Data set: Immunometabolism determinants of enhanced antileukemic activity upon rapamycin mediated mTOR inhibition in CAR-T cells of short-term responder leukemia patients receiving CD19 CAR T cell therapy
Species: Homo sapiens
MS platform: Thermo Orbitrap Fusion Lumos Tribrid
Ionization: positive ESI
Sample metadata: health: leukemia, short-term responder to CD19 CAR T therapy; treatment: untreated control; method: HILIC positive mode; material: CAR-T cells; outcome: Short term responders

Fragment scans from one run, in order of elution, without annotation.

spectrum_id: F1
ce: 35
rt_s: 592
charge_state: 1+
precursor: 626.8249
mz_array: [136.9401,234.9172,332.8940]
intensity_array: [1.00,0.69,0.41]

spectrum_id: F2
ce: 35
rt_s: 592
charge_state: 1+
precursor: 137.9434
mz_array: [40.9612,48.8216,49.2959,53.1299,59.2632,69.2471,69.8661,96.4415,119.4276,120.8381]
intensity_array: [0.80,0.73,0.74,0.80,0.81,0.73,0.74,0.82,1.00,0.81]

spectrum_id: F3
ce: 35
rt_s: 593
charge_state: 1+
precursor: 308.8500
mz_array: [112.8954,136.9399]
intensity_array: [1.00,0.07]

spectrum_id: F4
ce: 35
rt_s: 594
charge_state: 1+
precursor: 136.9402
mz_array: [50.7251,56.0274,65.5787,95.4214,104.0385,116.5904,122.7390]
intensity_array: [1.00,0.39,0.34,0.33,0.35,0.30,0.35]

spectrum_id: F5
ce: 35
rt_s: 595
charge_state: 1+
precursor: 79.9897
mz_array: [49.6012,50.7251,51.1746,62.0978,64.2008]
intensity_array: [0.98,0.90,1.00,0.94,0.92]

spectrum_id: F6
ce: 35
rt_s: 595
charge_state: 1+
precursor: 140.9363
mz_array: [40.9611,55.5160,61.7328,110.1369]
intensity_array: [1.00,0.01,0.01,0.01]

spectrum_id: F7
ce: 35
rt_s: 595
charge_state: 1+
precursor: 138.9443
mz_array: [40.9611]
intensity_array: [1.00]

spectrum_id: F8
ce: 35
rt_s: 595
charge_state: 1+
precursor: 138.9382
mz_array: [40.9611]
intensity_array: [1.00]

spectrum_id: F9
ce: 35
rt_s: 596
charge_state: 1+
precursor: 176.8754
mz_array: [110.0412,118.0859,134.0965,176.8751]
intensity_array: [0.09,0.37,0.17,1.00]

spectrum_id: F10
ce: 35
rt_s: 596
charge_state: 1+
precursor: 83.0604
mz_array: [42.0337]
intensity_array: [1.00]

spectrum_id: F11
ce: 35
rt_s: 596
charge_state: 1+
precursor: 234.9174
mz_array: [76.0962,136.9398,177.1152]
intensity_array: [0.01,1.00,0.01]

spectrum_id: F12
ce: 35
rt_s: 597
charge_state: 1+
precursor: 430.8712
mz_array: [136.9398,234.9170,235.9211]
intensity_array: [1.00,0.46,0.01]

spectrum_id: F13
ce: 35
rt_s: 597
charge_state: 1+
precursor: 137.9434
mz_array: [44.0630,53.9812,83.0630,101.0642]
intensity_array: [1.00,0.88,0.88,0.88]

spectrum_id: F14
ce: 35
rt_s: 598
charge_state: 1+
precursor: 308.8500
mz_array: [112.8955,136.9399,180.9090]
intensity_array: [1.00,0.07,0.01]

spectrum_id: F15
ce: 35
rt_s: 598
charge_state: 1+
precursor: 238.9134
mz_array: [58.1999,60.3020,66.2729,98.4915,118.9855,136.5930,138.9382,149.6022,149.6138,149.6237]
intensity_array: [0.44,0.43,0.40,0.44,0.42,0.42,1.00,0.68,0.94,0.49]

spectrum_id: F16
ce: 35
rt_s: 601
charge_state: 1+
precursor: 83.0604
mz_array: [42.0337]
intensity_array: [1.00]

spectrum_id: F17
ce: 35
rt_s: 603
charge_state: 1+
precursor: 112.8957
mz_array: [43.0289,44.0493,69.0442,84.9208,90.8894,112.8954]
intensity_array: [0.34,0.35,0.22,0.14,0.18,1.00]

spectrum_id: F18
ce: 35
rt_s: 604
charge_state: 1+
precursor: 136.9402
mz_array: [43.0177,58.0887,81.0699,87.0459,92.0573,94.0649,95.0852]
intensity_array: [0.56,0.49,0.63,0.41,0.46,1.00,0.54]

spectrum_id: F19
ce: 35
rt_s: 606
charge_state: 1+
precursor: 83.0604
mz_array: [42.0337]
intensity_array: [1.00]

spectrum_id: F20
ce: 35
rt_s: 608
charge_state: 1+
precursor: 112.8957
mz_array: [42.0337,43.0289,44.0494,68.9255,69.0447,70.0399,93.0945,95.0603,109.9362,112.8953]
intensity_array: [0.34,0.77,0.53,0.24,0.30,0.26,0.23,0.35,0.25,1.00]

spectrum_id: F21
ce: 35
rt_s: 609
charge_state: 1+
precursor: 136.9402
mz_array: [86.9985,91.0540,92.0573,94.0648,99.0967]
intensity_array: [0.43,0.59,0.98,1.00,0.42]

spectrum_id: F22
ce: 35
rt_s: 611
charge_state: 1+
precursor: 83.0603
mz_array: [42.0337]
intensity_array: [1.00]

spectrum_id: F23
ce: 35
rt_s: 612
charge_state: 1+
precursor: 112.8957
mz_array: [42.0337,43.0177,43.0289,44.0494,65.0294,69.0447,70.0399,70.0650,74.9876,112.8955]
intensity_array: [0.53,0.63,0.83,1.00,0.47,0.90,0.91,0.49,0.45,0.94]

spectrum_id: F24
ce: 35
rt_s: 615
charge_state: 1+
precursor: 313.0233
mz_array: [59.0601,77.0006,115.0059,254.9793,283.0121,313.0237]
intensity_array: [0.56,0.39,0.42,0.68,1.00,0.98]

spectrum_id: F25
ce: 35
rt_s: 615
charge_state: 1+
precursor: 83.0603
mz_array: [42.0337]
intensity_array: [1.00]

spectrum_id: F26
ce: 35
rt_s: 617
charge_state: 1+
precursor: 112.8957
mz_array: [42.0337,43.0178,43.0289,44.0494,69.0446,84.0776,95.0601,112.8955]
intensity_array: [0.37,0.42,1.00,0.53,0.43,0.27,0.27,0.53]

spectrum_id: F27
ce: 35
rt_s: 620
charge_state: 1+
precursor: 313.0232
mz_array: [49.0762,59.0603,66.0442,175.8718,182.0219,254.9803,283.0123,295.0118,307.7844,313.0224]
intensity_array: [0.43,0.53,0.46,0.42,0.48,0.51,1.00,0.59,0.60,0.79]

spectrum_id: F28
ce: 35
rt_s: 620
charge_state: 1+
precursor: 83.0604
mz_array: [42.0337]
intensity_array: [1.00]

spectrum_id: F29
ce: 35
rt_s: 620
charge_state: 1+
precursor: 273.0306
mz_array: [57.0698,126.0786,128.0705,136.9185,143.9751,153.1022,167.1050,167.1143,195.8835,257.0564]
intensity_array: [0.29,1.00,0.35,0.35,0.30,0.93,0.76,0.32,0.34,0.33]

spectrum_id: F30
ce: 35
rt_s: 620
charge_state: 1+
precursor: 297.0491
mz_array: [49.0631,59.0602,64.9496,70.0592,126.0786,153.1022,167.1042,257.0569,267.7639]
intensity_array: [0.37,0.76,0.35,0.39,1.00,0.91,0.43,0.76,0.41]
